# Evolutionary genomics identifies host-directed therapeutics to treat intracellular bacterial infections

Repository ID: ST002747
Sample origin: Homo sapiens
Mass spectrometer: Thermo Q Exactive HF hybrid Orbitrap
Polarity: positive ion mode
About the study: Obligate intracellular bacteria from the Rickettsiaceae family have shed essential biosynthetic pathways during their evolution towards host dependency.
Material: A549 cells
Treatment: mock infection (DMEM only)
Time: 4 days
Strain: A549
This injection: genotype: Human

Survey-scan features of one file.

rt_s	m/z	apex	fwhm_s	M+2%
74	371.9459	5.4e5	3	-
74	341.9235	5.2e5	16	-
74	130.0862	5.1e5	3	-
74	151.0965	4.7e5	3	-
74	143.1066	4.4e5	2	-
74	144.0655	4.3e5	3	-
74	237.1331	3.9e5	3	-
74	103.0753	3.6e5	3	-
74	350.2170	3.4e5	3	-
74	415.2989	3.4e5	2	-
74	249.1695	3.0e5	3	-
74	196.1800	2.7e5	10	-
74	228.0074	6.7e5	19	-
74	252.1440	6.0e5	2	-
74	324.2013	5.6e5	2	-
74	362.1737	5.0e5	2	-
74	146.1175	4.0e5	2	-
74	416.0089	3.2e5	2	-
74	340.1204	2.8e5	2	-
74	114.1277	2.5e5	15	-
74	521.3266	2.2e5	2	-
75	125.0709	1.7e6	2	-
75	88.0757	1.7e6	4	-
75	272.2218	1.0e6	2	-
75	348.2015	8.2e5	2	-
75	229.0640	4.0e5	2	-
75	181.9929	4.0e5	11	-
75	270.0783	3.9e5	2	-
75	136.0215	3.6e5	13	-
75	254.2113	3.6e5	2	-
75	537.5348	2.7e5	18	-
75	190.1436	2.3e5	2	-
75	387.2674	1.1e6	2	-
75	158.1175	1.1e6	2	-
75	281.1956	1.0e6	2	-
75	298.2222	8.5e5	2	-
75	95.0855	8.5e5	5	-
75	224.1491	5.2e5	2	-
75	268.0264	3.0e5	3	-
75	99.0440	2.9e5	2	-
75	189.1121	2.6e5	2	-
75	226.0118	1.6e6	20	-
75	268.1752	1.5e6	2	-
75	298.1859	5.6e5	2	-
75	207.1224	4.2e5	2	-
75	447.2824	4.1e5	2	-
75	449.8138	3.6e5	16	-
75	416.2487	3.5e5	2	-
75	373.2513	2.7e5	2	-
75	183.0095	2.6e5	13	-
75	170.9850	2.6e5	7	-
75	296.1701	2.5e5	2	-
75	183.0005	2.3e5	14	-
76	111.0202	2.6e6	21	-
76	110.5218	1.0e6	5	-
76	275.9814	4.2e5	2	-
76	334.2220	3.3e5	3	-
76	317.1955	2.4e5	2	-
76	104.0706	2.4e6	3	-
76	270.1909	2.2e6	2	-
76	264.8917	1.0e6	2	-
76	253.1644	6.2e5	2	-
76	169.0858	5.6e5	3	-
76	387.0641	5.3e5	2	-
76	258.2062	4.8e5	2	-
76	187.0963	4.7e5	3	-
76	204.1230	4.3e5	3	-
76	220.1541	3.4e5	3	-
76	324.0526	3.1e5	2	-
76	151.0753	3.0e5	3	-
76	201.1485	2.8e5	3	-
76	105.0369	2.3e5	2	-
77	357.9303	1.2e6	2	-
77	179.1101	6.4e5	2	-
77	203.1642	4.9e5	4	-
77	185.1536	4.0e5	2	-
77	345.2202	4.0e5	2	-
77	342.2121	2.3e5	2	-
77	355.9342	2.3e5	2	-
77	116.0705	2.3e6	2	-
77	80.0495	1.9e6	10	-
77	253.0268	1.8e6	2	-
77	212.0004	1.4e6	2	-
77	215.9784	1.0e6	2	-
77	216.1594	7.9e5	2	-
77	351.9506	7.1e5	2	-
77	469.2956	5.4e5	2	-
77	145.0542	4.5e5	2	-
77	185.0809	4.3e5	2	-
77	166.0862	3.2e5	5	-
77	233.0048	3.0e5	2	-
77	168.0106	2.8e5	2	-
77	202.1226	2.7e5	8	-
77	449.1552	2.5e5	4	-
78	176.0916	1.1e6	3	-
78	289.1577	9.0e5	2	-
78	372.2744	6.4e5	2	-
78	240.1803	5.8e5	3	-
78	337.2371	5.0e5	2	-
78	220.0823	3.9e5	3	-
